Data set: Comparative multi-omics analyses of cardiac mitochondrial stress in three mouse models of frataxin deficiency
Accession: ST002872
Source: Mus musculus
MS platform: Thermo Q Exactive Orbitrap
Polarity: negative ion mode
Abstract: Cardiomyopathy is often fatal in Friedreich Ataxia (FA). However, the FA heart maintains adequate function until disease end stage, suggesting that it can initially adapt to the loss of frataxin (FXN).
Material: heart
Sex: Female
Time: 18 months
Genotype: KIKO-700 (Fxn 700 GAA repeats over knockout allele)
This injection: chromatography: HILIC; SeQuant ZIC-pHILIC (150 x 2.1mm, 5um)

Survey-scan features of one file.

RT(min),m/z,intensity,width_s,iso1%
8.03,215.129,2.7e4,9,-
8.05,329.016,9.1e4,29,-
8.05,189.046,8.1e4,20,-
8.05,89.009,4.6e4,9,-
8.05,313.051,3.9e4,11,-
8.05,411.020,3.9e4,9,-
8.05,263.111,3.0e4,15,-
8.05,389.025,2.9e4,24,-
8.05,449.046,1.4e4,6,-
8.07,88.820,8.5e4,16,-
8.07,174.002,6.6e4,20,-
8.07,263.040,5.8e4,22,-
8.07,343.049,5.1e4,11,-
8.07,232.037,3.9e4,12,-
8.07,405.002,2.3e4,26,-
8.07,419.048,1.3e4,6,-
8.10,146.983,1.1e5,20,-
8.10,128.072,1.0e5,14,-
8.10,389.037,7.4e4,16,-
8.10,217.012,5.1e4,21,-
8.10,300.112,4.2e4,16,-
8.10,280.067,4.1e4,14,-
8.10,283.041,3.9e4,19,-
8.10,435.013,1.8e4,11,-
8.12,281.051,8.4e4,17,-
8.12,359.027,8.2e4,21,-
8.12,146.082,6.2e4,14,-
8.12,293.033,6.2e4,10,-
8.12,313.039,5.7e4,19,-
8.12,269.054,5.0e4,6,-
8.12,293.121,2.0e4,10,-
8.12,292.059,1.7e4,15,-
8.12,465.023,1.7e4,12,-
8.14,126.998,1.0e5,19,-
8.14,94.972,9.6e4,265,-
8.14,114.024,5.0e4,9,-
8.14,138.031,4.8e4,10,-
8.14,233.078,4.0e4,12,-
8.14,135.020,3.9e4,4,-
8.16,296.073,4.1e4,9,-
8.18,187.048,1.2e5,5,18
8.18,262.048,3.6e4,20,-
8.18,148.980,2.3e4,15,-
8.18,441.030,1.8e4,20,-
8.20,89.035,1.3e5,24,-
8.22,119.947,9.5e4,81,-
8.22,373.060,3.6e4,20,-
8.24,186.992,4.8e4,7,-
8.24,101.061,4.2e4,14,-
8.24,194.046,3.6e4,14,-
8.24,255.108,1.8e4,10,-
8.24,204.030,1.7e4,12,-
8.24,188.056,1.3e4,6,-
8.26,136.891,4.3e4,15,-
8.26,150.042,2.9e4,10,-
8.26,139.040,2.8e4,10,-
8.26,209.989,1.5e4,10,-
8.28,182.049,1.1e5,11,-
8.28,201.053,5.4e4,14,-
8.28,274.962,3.8e4,25,-
8.28,134.036,2.6e4,27,-
8.28,203.029,2.6e4,19,-
8.28,228.999,1.5e4,10,-
8.28,170.833,1.4e4,10,-
8.28,244.985,1.3e4,16,-
8.30,86.025,2.1e4,6,-
8.30,229.997,1.4e4,9,-
8.30,173.012,1.3e4,7,-
8.32,299.091,9.8e4,10,-
8.32,198.074,4.8e4,12,-
8.32,292.031,3.0e4,17,-
8.32,129.092,3.0e4,6,-
8.32,225.098,3.0e4,6,-
8.32,168.078,2.7e4,15,-
8.32,181.009,2.3e4,7,-
8.32,203.050,2.0e4,11,-
8.34,274.061,4.4e4,9,-
8.34,202.029,2.8e4,7,-
8.34,111.045,2.1e4,12,-
8.34,250.145,2.0e4,14,-
8.34,137.987,1.9e4,5,-
8.34,163.999,1.6e4,14,-
8.36,258.083,3.4e4,12,-
8.36,463.012,2.2e4,9,-
8.36,140.969,2.1e4,11,-
8.36,171.041,2.0e4,9,-
8.38,83.025,5.7e4,131,-
8.38,89.140,5.5e4,11,-
8.38,138.031,5.0e4,48,-
8.38,256.996,2.5e4,26,-
8.38,164.994,1.9e4,11,-
8.38,172.025,1.8e4,17,-
8.41,253.031,1.3e5,76,-
8.41,83.014,1.9e4,20,-
8.41,188.035,1.9e4,15,-
8.43,217.083,8.8e4,12,-
8.43,364.087,4.1e4,15,-
8.43,132.049,4.0e4,123,-
8.43,256.068,3.8e4,15,-
8.43,360.016,1.9e4,17,-
8.43,208.061,1.8e4,20,-
8.43,169.025,1.5e4,11,-
8.45,121.944,3.4e4,56,-
8.45,237.008,2.7e4,27,-
8.45,162.077,2.3e4,14,-
8.45,272.045,2.0e4,12,-
8.45,153.067,1.6e4,17,-
8.45,255.012,1.5e4,12,-
8.45,146.012,1.5e4,15,-
8.47,345.079,2.3e4,6,-
8.47,200.020,1.9e4,9,-
8.47,335.143,1.9e4,6,-
8.47,161.010,1.7e4,22,-
8.49,391.020,3.6e4,129,-
8.49,431.586,1.9e4,14,-
8.49,128.018,1.7e4,9,-
8.49,148.023,1.3e4,16,-
8.51,156.991,8.4e4,99,-
8.51,89.001,8.1e4,16,-
8.51,222.952,4.1e4,17,-
8.51,151.019,3.2e4,7,-
8.51,211.082,2.4e4,12,-
8.51,284.030,2.2e4,14,-
8.51,109.008,2.2e4,11,-
8.51,188.056,1.7e4,44,-
8.51,311.990,1.5e4,12,-
8.51,241.035,1.4e4,16,-
8.53,301.980,6.8e4,19,-
8.53,171.020,4.4e4,101,-
8.53,286.003,4.2e4,19,-
8.53,309.015,3.6e4,17,-
8.53,278.124,3.3e4,15,-
8.53,228.084,1.9e4,31,-
8.53,100.012,1.5e4,14,-
8.53,145.041,1.5e4,31,-
8.55,286.024,2.8e4,10,-
8.55,108.020,2.7e4,21,-
8.55,361.989,2.5e4,16,-
8.55,325.041,2.3e4,17,-
8.55,206.974,1.7e4,12,-
8.55,343.037,1.7e4,15,-
8.55,201.113,1.7e4,24,-
8.55,162.056,1.5e4,26,-
8.55,459.969,1.3e4,10,-
8.57,152.023,6.4e4,20,-
8.57,213.013,5.6e4,12,-
8.57,150.001,5.4e4,22,-
8.57,210.038,5.3e4,12,-
8.57,218.103,2.2e4,10,-
8.57,293.038,2.1e4,9,-
8.57,303.059,1.9e4,12,-
8.57,148.970,1.7e4,16,-
8.57,250.951,1.7e4,10,-
8.57,146.012,1.3e4,6,-
8.57,122.036,1.3e4,11,-
8.59,213.124,5.3e4,16,-
8.59,169.017,3.9e4,12,-
8.59,219.007,3.1e4,55,-
8.59,223.138,2.5e4,12,-
8.59,118.041,2.3e4,88,-
8.59,185.994,1.9e4,7,-
8.59,290.135,1.9e4,10,-
8.59,217.014,1.8e4,22,-
8.59,368.027,1.5e4,9,-
8.59,247.093,1.5e4,9,-
8.59,159.041,1.4e4,15,-
8.61,374.992,5.7e4,28,-
8.61,90.030,3.4e4,27,-
8.61,126.056,3.0e4,107,-
8.61,91.031,2.5e4,11,-
8.61,149.035,2.0e4,25,-
8.61,236.992,1.9e4,22,-
8.61,258.984,1.6e4,33,-
8.61,107.025,1.6e4,10,-
8.63,441.017,3.2e4,20,-
8.63,383.983,2.6e4,25,-
8.63,285.026,2.2e4,19,-
8.63,263.117,2.0e4,11,-
8.63,377.966,1.8e4,14,-
8.63,204.026,1.6e4,10,-
8.65,359.014,7.6e4,29,-
8.65,204.000,7.2e4,21,-
8.65,178.014,4.4e4,129,-
8.65,177.967,2.1e4,16,-
8.65,115.023,1.7e4,46,-
8.65,225.994,1.6e4,16,-
8.65,191.046,1.5e4,19,-
8.65,443.992,1.5e4,10,-
8.67,142.998,5.5e4,7,-
8.67,168.066,2.2e4,94,-
8.67,300.009,2.2e4,29,-
8.67,153.056,1.8e4,22,-
8.67,172.098,1.8e4,79,-
8.67,216.087,1.7e4,9,-
8.67,125.047,1.4e4,9,-
8.67,277.144,1.4e4,20,-
8.67,269.212,1.3e4,9,-
8.69,163.051,1.8e4,40,-
8.69,202.072,1.8e4,40,-
8.69,188.093,1.7e4,20,-
8.69,284.267,1.7e4,14,-
8.71,195.044,6.4e4,11,-
8.71,144.045,2.2e4,51,-
8.71,241.217,1.6e4,25,-
8.71,113.026,1.3e4,17,-
8.74,116.043,2.1e4,77,-
8.74,186.002,2.1e4,7,-
8.74,278.077,1.8e4,20,-
8.74,152.071,1.7e4,6,-
8.74,119.025,1.6e4,51,-
8.74,127.076,1.6e4,10,-
8.76,155.010,7.9e4,11,-
8.76,118.005,2.7e4,37,-
8.76,109.000,2.5e4,107,-
8.76,155.071,2.3e4,85,-
8.76,302.051,2.2e4,15,-
8.76,181.050,1.6e4,19,-
8.78,89.047,1.3e5,30,-
8.78,127.001,9.7e4,18,-
8.78,125.900,2.2e4,82,-
8.78,243.062,1.6e4,12,-
8.78,144.038,1.6e4,21,-
8.78,125.044,1.5e4,35,-
8.78,138.039,1.4e4,19,-
8.80,223.093,1.4e5,14,-
8.80,202.987,5.8e4,54,-
8.80,180.033,3.2e4,12,-
8.80,545.303,2.3e4,5,-
8.80,181.025,2.2e4,74,-
8.82,89.001,8.4e4,9,-
8.82,183.027,5.6e4,17,-
8.82,99.045,4.7e4,17,-
8.82,540.349,3.6e4,10,-
8.82,187.109,3.6e4,14,-
8.82,544.308,2.7e4,9,-
8.82,121.004,2.2e4,96,-
8.82,114.002,2.0e4,31,-
8.82,175.025,1.9e4,31,-
8.82,133.041,1.8e4,96,-
8.82,222.098,1.5e4,10,-
8.82,192.990,1.3e4,6,-
8.84,542.329,6.8e4,11,-
8.84,187.072,5.8e4,16,-
8.84,144.103,4.0e4,11,-
8.84,379.245,3.1e4,10,-
8.84,185.056,2.0e4,36,-
8.84,357.179,1.9e4,9,-
8.84,204.030,1.8e4,23,-
8.84,154.037,1.7e4,22,-
8.84,111.028,1.6e4,36,-
8.84,197.045,1.5e4,30,-
8.84,158.126,1.4e4,10,-
8.84,300.095,1.3e4,11,-
8.86,250.129,6.1e4,16,-
8.86,154.025,4.2e4,23,-
8.86,225.055,2.9e4,12,-
8.86,228.009,2.9e4,16,-
8.86,89.030,2.9e4,22,-
8.86,160.061,2.5e4,30,-
8.86,132.066,2.5e4,21,-
8.86,149.010,2.2e4,70,-
8.86,83.014,1.9e4,30,-
8.86,191.035,1.9e4,44,-
8.86,173.093,1.6e4,6,-
8.86,140.072,1.6e4,36,-
8.86,205.025,1.5e4,10,-
8.86,320.062,1.5e4,12,-
8.86,166.062,1.5e4,25,-
8.86,93.009,1.3e4,9,-
8.88,156.005,1.4e5,108,-
8.88,226.012,9.1e4,15,-
8.88,130.042,4.7e4,109,-
8.88,201.088,3.5e4,10,-
8.88,155.082,2.3e4,10,-
8.88,249.109,2.3e4,17,-
8.88,539.213,2.2e4,10,-
8.88,300.143,2.1e4,17,-
8.88,123.045,1.8e4,18,-
8.88,171.041,1.8e4,23,-
8.88,256.059,1.7e4,7,-
8.88,185.045,1.5e4,14,-
8.88,128.018,1.4e4,22,-
8.88,149.946,1.3e4,16,-
8.90,302.122,1.2e5,20,-
8.90,299.091,1.1e5,17,-
8.90,190.036,9.0e4,25,-
8.90,209.030,5.5e4,23,-
8.90,237.124,5.3e4,27,-
8.90,362.130,4.5e4,21,-
8.90,182.013,2.7e4,16,-
8.90,192.023,2.2e4,30,-
8.90,166.026,1.6e4,20,-
8.90,206.030,1.3e4,14,-
8.90,188.093,1.3e4,21,-
8.90,97.041,1.3e4,12,-
8.92,378.108,6.7e4,20,-
8.92,169.098,5.0e4,17,-
8.92,166.054,2.5e4,59,-
8.92,128.030,1.9e4,69,-
8.94,89.046,9.1e4,9,-
8.94,341.171,6.1e4,11,-
8.94,171.077,2.4e4,31,-
8.94,88.012,2.4e4,113,-
8.94,183.041,1.2e4,9,-
8.96,215.033,1.3e5,16,-
8.96,308.116,5.5e4,9,-
8.96,198.090,3.3e4,7,-
8.96,141.011,2.0e4,52,-
8.96,243.036,2.0e4,17,-
8.96,119.030,2.0e4,62,-
8.96,177.048,1.9e4,9,-
8.96,376.128,1.6e4,16,-
8.96,144.981,1.4e4,22,-
8.98,217.029,5.0e4,16,-
8.98,343.187,4.4e4,6,-
8.98,259.013,3.8e4,21,-
8.98,130.014,3.2e4,46,-
8.98,327.129,2.9e4,12,-
8.98,423.175,2.8e4,9,-
8.98,265.030,2.7e4,20,-
8.98,248.130,2.5e4,6,-
8.98,203.067,1.8e4,17,-
9.00,249.126,9.6e4,10,-
9.00,338.056,4.3e4,14,-
9.00,207.044,3.8e4,17,-
9.00,242.052,2.8e4,17,-
9.00,210.098,2.7e4,14,-
9.00,119.039,2.3e4,35,-
9.00,119.031,2.1e4,35,-
9.00,173.056,1.8e4,22,-
9.00,85.004,1.7e4,36,-
9.00,177.034,1.6e4,12,-
9.02,158.040,1.3e5,22,-
9.02,166.072,1.2e5,17,-
9.02,112.988,5.6e4,32,-
9.02,150.001,3.7e4,9,-
9.02,272.054,2.6e4,11,-
9.02,420.058,2.5e4,9,-
9.02,100.012,1.6e4,23,-
9.04,262.069,1.0e5,12,-
9.04,98.967,8.7e4,22,-
9.04,113.061,4.3e4,28,-
9.04,132.982,4.3e4,48,-
9.04,300.009,3.1e4,33,-
9.04,200.067,3.1e4,14,-
9.04,196.025,2.6e4,19,-
9.04,238.025,2.0e4,9,-
9.04,246.057,1.9e4,7,-
9.04,137.967,1.5e4,10,-
9.04,209.056,1.3e4,22,-
9.04,199.097,1.2e4,12,-
9.04,136.991,1.2e4,42,-
9.06,220.996,5.8e4,28,-
9.06,181.085,3.9e4,16,-
9.06,172.958,3.1e4,15,-
9.06,172.025,2.0e4,36,-
9.06,128.040,1.9e4,19,-
9.06,284.267,1.6e4,26,-
9.06,132.868,1.3e4,9,-
9.08,359.014,9.9e4,34,27
9.08,180.079,6.4e4,17,-
9.08,100.961,3.4e4,70,-
9.08,187.010,3.0e4,58,-
9.08,322.078,2.8e4,12,-
9.08,180.024,2.5e4,17,-
9.08,344.072,2.5e4,9,-
9.08,138.039,2.4e4,16,-
9.08,180.098,2.3e4,7,-
9.08,72.009,1.6e4,35,-
9.08,234.976,1.6e4,16,-
9.08,140.072,1.5e4,10,-
9.08,143.054,1.5e4,17,-
9.08,165.055,1.4e4,11,-
9.08,127.034,1.3e4,22,-
9.10,223.020,9.7e4,48,-
9.10,381.009,9.2e4,43,-
9.10,138.023,8.6e4,15,-
9.10,89.003,8.5e4,11,-
9.10,116.928,8.3e4,50,-
9.10,374.992,6.9e4,31,-
9.10,441.017,5.2e4,34,-
9.10,92.928,4.9e4,16,-
9.10,456.995,4.7e4,22,-
9.10,523.020,3.2e4,33,-
9.10,463.012,3.1e4,42,-
9.10,256.996,2.9e4,28,-
9.10,258.984,2.6e4,42,-
9.10,181.009,2.4e4,47,-
9.10,285.026,2.4e4,46,-
9.10,447.034,2.2e4,41,-
9.10,204.030,2.1e4,81,-
9.10,111.045,1.7e4,73,-
9.10,139.023,1.7e4,79,-
9.10,197.057,1.5e4,25,-
9.13,365.031,5.7e4,43,-
9.13,173.082,5.1e4,28,-
9.13,172.830,4.6e4,14,-
9.13,143.021,3.3e4,89,-
9.13,115.051,3.0e4,125,-
9.13,94.981,2.8e4,42,-
